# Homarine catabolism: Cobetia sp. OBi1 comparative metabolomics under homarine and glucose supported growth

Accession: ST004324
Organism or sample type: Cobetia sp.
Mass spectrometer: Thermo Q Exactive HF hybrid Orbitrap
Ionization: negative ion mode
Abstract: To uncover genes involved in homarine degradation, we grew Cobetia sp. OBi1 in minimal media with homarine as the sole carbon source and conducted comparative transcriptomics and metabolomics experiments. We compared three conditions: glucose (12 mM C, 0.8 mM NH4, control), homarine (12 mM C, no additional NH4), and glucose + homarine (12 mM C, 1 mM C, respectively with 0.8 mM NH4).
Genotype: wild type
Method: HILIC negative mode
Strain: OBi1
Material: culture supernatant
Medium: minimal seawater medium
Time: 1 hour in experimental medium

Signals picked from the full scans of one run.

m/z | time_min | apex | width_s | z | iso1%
146.045 | 11.14 | 4.0e6 | 16 | 1 | 6
102.055 | 11.14 | 5.9e5 | 13 | - | -
128.034 | 11.14 | 5.8e5 | 17 | - | -
61.987 | 11.17 | 3.7e6 | 9 | - | -
106.040 | 11.31 | 8.6e6 | 4 | 1 | 6
107.035 | 11.31 | 2.7e6 | 4 | - | -
109.040 | 11.31 | 2.6e6 | 4 | 1 | 5
83.024 | 11.31 | 2.6e6 | 4 | - | -
91.029 | 11.31 | 1.5e6 | 4 | - | -
132.056 | 11.31 | 1.5e6 | 11 | - | -
145.051 | 11.31 | 1.3e6 | 4 | - | -
65.013 | 11.31 | 1.1e6 | 4 | - | -
92.024 | 11.31 | 8.9e5 | 4 | - | -
68.013 | 11.31 | 8.8e5 | 4 | - | -
136.051 | 11.31 | 8.6e5 | 4 | - | -
82.040 | 11.31 | 7.5e5 | 7 | - | -
82.029 | 11.31 | 7.5e5 | 5 | - | -
148.051 | 11.31 | 6.9e5 | 6 | - | -
131.036 | 11.31 | 6.3e5 | 8 | - | -
122.035 | 11.31 | 6.3e5 | 4 | - | -
105.045 | 11.31 | 5.9e5 | 4 | - | -
134.035 | 11.31 | 5.8e5 | 4 | - | -
163.062 | 11.31 | 5.5e5 | 4 | - | -
66.009 | 11.31 | 5.5e5 | 6 | - | -
172.957 | 11.34 | 8.7e6 | 202 | - | -
96.976 | 11.34 | 8.4e5 | 33 | - | -
95.979 | 11.37 | 1.1e6 | 33 | - | -
310.903 | 11.40 | 7.0e5 | 154 | - | -
132.029 | 11.45 | 5.8e5 | 17 | - | -
61.987 | 11.50 | 3.9e6 | 16 | - | -
96.976 | 11.53 | 7.1e5 | 9 | - | -
107.035 | 11.56 | 2.9e6 | 11 | - | -
82.029 | 11.59 | 6.0e5 | 15 | - | -
174.954 | 11.62 | 6.3e5 | 188 | - | -
154.947 | 11.64 | 3.0e6 | 201 | - | -
232.925 | 11.64 | 1.5e6 | 160 | - | -
107.036 | 11.65 | 1.4e6 | 7 | - | -
173.957 | 11.65 | 9.5e5 | 195 | - | -
106.040 | 11.67 | 8.8e6 | 5 | - | -
109.040 | 11.67 | 2.2e6 | 5 | - | -
83.024 | 11.67 | 1.9e6 | 5 | - | -
132.056 | 11.67 | 1.7e6 | 16 | - | -
91.029 | 11.67 | 1.6e6 | 4 | - | -
145.051 | 11.67 | 1.5e6 | 4 | - | -
120.056 | 11.67 | 8.7e5 | 4 | - | -
105.045 | 11.67 | 8.4e5 | 4 | - | -
92.024 | 11.67 | 8.2e5 | 5 | - | -
65.013 | 11.67 | 7.5e5 | 5 | - | -
148.051 | 11.67 | 7.2e5 | 4 | - | -
130.040 | 11.67 | 7.2e5 | 4 | - | -
136.051 | 11.67 | 7.1e5 | 4 | - | -
131.035 | 11.67 | 6.5e5 | 4 | - | -
163.062 | 11.67 | 6.5e5 | 5 | - | -
134.035 | 11.67 | 6.4e5 | 5 | - | -
150.067 | 11.67 | 5.9e5 | 4 | - | -
171.067 | 11.67 | 5.9e5 | 4 | - | -
118.040 | 11.67 | 5.7e5 | 6 | - | -
121.051 | 11.67 | 5.7e5 | 17 | - | -
122.035 | 11.67 | 5.6e5 | 3 | - | -
61.987 | 11.70 | 3.6e6 | 21 | - | -
171.016 | 11.84 | 2.1e6 | 17 | - | -
96.976 | 11.84 | 6.5e5 | 5 | - | -
121.043 | 11.88 | 6.5e6 | 14 | 1 | 4
61.987 | 11.96 | 3.1e6 | 6 | - | -
61.987 | 12.10 | 3.5e6 | 9 | - | -
61.987 | 12.24 | 3.3e6 | 10 | - | -
65.013 | 12.35 | 6.4e5 | 21 | - | -
130.040 | 12.35 | 5.6e5 | 7 | - | -
353.150 | 12.43 | 7.1e6 | 14 | 1 | 1
61.987 | 12.44 | 3.1e6 | 7 | - | -
352.147 | 12.44 | 8.9e5 | 15 | - | -
106.040 | 12.50 | 5.5e6 | 10 | 1 | 6
107.035 | 12.50 | 2.0e6 | 6 | 1 | 5
145.051 | 12.50 | 9.1e5 | 5 | - | -
133.013 | 12.50 | 5.8e5 | 19 | - | -
132.056 | 12.52 | 1.1e6 | 6 | - | -
61.987 | 12.58 | 3.3e6 | 9 | - | -
109.040 | 12.60 | 1.1e6 | 5 | - | -
135.944 | 12.75 | 1.2e6 | 19 | - | -
61.987 | 12.83 | 3.0e6 | 13 | - | -
214.080 | 12.83 | 5.9e5 | 638 | - | -
76.969 | 12.86 | 9.2e5 | 73 | - | -
61.987 | 12.89 | 2.9e6 | 9 | - | -
106.040 | 13.07 | 6.6e6 | 8 | - | -
107.035 | 13.07 | 2.0e6 | 13 | - | -
109.040 | 13.07 | 1.6e6 | 9 | 1 | 5
145.051 | 13.07 | 9.1e5 | 22 | - | -
222.968 | 13.07 | 7.1e5 | 20 | - | -
65.013 | 13.07 | 6.1e5 | 5 | - | -
92.024 | 13.07 | 5.7e5 | 8 | - | -
424.963 | 13.08 | 1.1e6 | 15 | - | -
155.988 | 13.10 | 1.9e6 | 10 | 1 | 8
200.986 | 13.11 | 3.6e7 | 18 | 1 | 7
99.988 | 13.11 | 5.4e6 | 16 | - | -
374.952 | 13.11 | 9.9e5 | 21 | - | -
80.964 | 13.14 | 1.3e6 | 65 | - | -
61.987 | 13.21 | 2.8e6 | 8 | - | -
107.035 | 13.27 | 2.2e6 | 12 | - | -
91.029 | 13.27 | 1.1e6 | 8 | - | -
120.056 | 13.27 | 5.8e5 | 19 | - | -
148.051 | 13.27 | 5.8e5 | 24 | - | -
121.051 | 13.27 | 5.5e5 | 7 | - | -
163.062 | 13.27 | 5.5e5 | 12 | - | -
131.035 | 13.27 | 5.5e5 | 8 | - | -
135.944 | 13.49 | 1.4e6 | 57 | - | -
216.981 | 13.49 | 8.8e5 | 17 | 1 | 8
61.987 | 13.52 | 2.8e6 | 8 | - | -
68.013 | 13.63 | 6.7e5 | 7 | - | -
148.051 | 13.63 | 5.7e5 | 6 | - | -
82.040 | 13.63 | 5.6e5 | 8 | - | -
106.040 | 13.64 | 6.7e6 | 22 | - | -
107.035 | 13.64 | 2.5e6 | 16 | 1 | 6
132.056 | 13.64 | 1.4e6 | 22 | - | -
145.051 | 13.64 | 1.2e6 | 5 | - | -
91.029 | 13.64 | 1.1e6 | 6 | - | -
136.051 | 13.64 | 6.9e5 | 6 | - | -
65.013 | 13.64 | 6.8e5 | 7 | - | -
92.024 | 13.64 | 6.2e5 | 8 | - | -
121.051 | 13.64 | 5.8e5 | 18 | - | -
163.062 | 13.64 | 5.7e5 | 21 | - | -
61.987 | 13.66 | 2.7e6 | 10 | - | -
88.987 | 13.72 | 2.9e6 | 14 | 1 | 3
230.997 | 13.74 | 6.9e5 | 14 | - | -
61.987 | 13.79 | 2.5e6 | 4 | - | -
138.970 | 13.80 | 5.6e6 | 11 | 1 | 3
118.941 | 13.93 | 8.8e5 | 32 | - | -
174.937 | 13.93 | 6.5e5 | 18 | - | -
62.996 | 13.94 | 8.5e6 | 1042 | - | -
61.987 | 13.94 | 4.9e6 | 11 | - | -
96.959 | 13.96 | 1.3e8 | 13 | 1 | 0
216.909 | 13.96 | 9.9e5 | 26 | - | -
194.927 | 13.97 | 2.4e7 | 13 | 1 | 0
97.958 | 13.97 | 9.5e5 | 13 | - | -
61.995 | 14.00 | 1.1e7 | 1040 | - | -
91.029 | 14.04 | 1.1e6 | 9 | - | -
65.013 | 14.04 | 1.0e6 | 12 | - | -
131.035 | 14.04 | 7.7e5 | 12 | - | -
120.056 | 14.04 | 6.3e5 | 13 | - | -
145.051 | 14.05 | 1.0e6 | 12 | 1 | 15
105.045 | 14.05 | 5.8e5 | 12 | - | -
172.957 | 14.21 | 6.2e5 | 48 | - | -
61.987 | 14.27 | 4.1e6 | 34 | - | -
83.024 | 14.36 | 1.5e6 | 7 | - | -
109.040 | 14.36 | 1.3e6 | 12 | 1 | 5
132.056 | 14.56 | 9.3e5 | 15 | - | -
91.029 | 14.83 | 7.3e5 | 4 | - | -
80.964 | 14.94 | 1.0e6 | 38 | - | -
61.987 | 15.09 | 4.8e6 | 6 | - | -
116.928 | 15.09 | 5.8e5 | 179 | - | -
80.964 | 15.15 | 9.3e5 | 22 | - | -
132.056 | 15.18 | 1.2e6 | 31 | - | -
145.051 | 15.36 | 1.1e6 | 4 | - | -
131.035 | 15.36 | 5.7e5 | 4 | - | -
61.987 | 15.39 | 2.3e6 | 8 | - | -
61.987 | 15.50 | 2.2e6 | 6 | - | -
83.024 | 15.50 | 1.7e6 | 9 | - | -
91.029 | 15.66 | 1.3e6 | 22 | - | -
107.035 | 15.93 | 2.6e6 | 10 | - | -
109.040 | 15.93 | 2.2e6 | 20 | - | -
145.051 | 15.93 | 1.3e6 | 5 | 1 | 8
65.013 | 15.93 | 1.1e6 | 7 | - | -
92.024 | 15.93 | 1.1e6 | 4 | - | -
148.051 | 15.93 | 9.2e5 | 4 | - | -
122.035 | 15.93 | 6.7e5 | 11 | - | -
66.009 | 15.93 | 6.0e5 | 5 | - | -
107.036 | 16.06 | 1.1e6 | 7 | - | -
109.040 | 16.19 | 2.3e6 | 10 | - | -
80.964 | 16.19 | 1.3e6 | 79 | - | -
92.024 | 16.19 | 9.3e5 | 10 | - | -
61.987 | 16.22 | 3.8e6 | 11 | - | -
83.024 | 16.24 | 2.4e6 | 17 | - | -
91.029 | 16.24 | 1.3e6 | 23 | - | -
159.067 | 16.35 | 6.1e5 | 7 | - | -
137.940 | 16.42 | 9.9e5 | 162 | - | -
135.944 | 16.46 | 2.5e6 | 184 | - | -
61.987 | 16.52 | 2.9e6 | 6 | - | -
61.987 | 16.61 | 2.8e6 | 6 | - | -
107.035 | 16.61 | 2.8e6 | 21 | 1 | 5
132.056 | 16.61 | 1.6e6 | 13 | - | -
91.029 | 16.61 | 1.4e6 | 27 | 1 | 5
145.051 | 16.61 | 1.3e6 | 10 | - | -
148.051 | 16.61 | 8.4e5 | 9 | 1 | 9
131.035 | 16.61 | 8.3e5 | 6 | - | -
120.056 | 16.61 | 8.0e5 | 10 | - | -
163.062 | 16.61 | 7.4e5 | 22 | - | -
134.035 | 16.61 | 7.1e5 | 18 | - | -
118.040 | 16.61 | 7.1e5 | 9 | - | -
130.040 | 16.61 | 6.9e5 | 9 | - | -
122.035 | 16.61 | 6.8e5 | 11 | - | -
171.067 | 16.61 | 6.3e5 | 9 | - | -
157.051 | 16.61 | 5.7e5 | 8 | - | -
109.040 | 16.64 | 2.4e6 | 52 | - | -
61.987 | 16.69 | 2.3e6 | 4 | - | -
61.987 | 16.74 | 2.3e6 | 11 | - | -
94.992 | 16.85 | 6.3e5 | 81 | - | -
61.987 | 16.96 | 3.1e6 | 23 | - | -
83.024 | 16.97 | 2.5e6 | 10 | - | -
80.964 | 17.14 | 1.3e6 | 25 | - | -
83.024 | 17.31 | 2.9e6 | 10 | - | -
109.040 | 17.31 | 2.8e6 | 22 | - | -
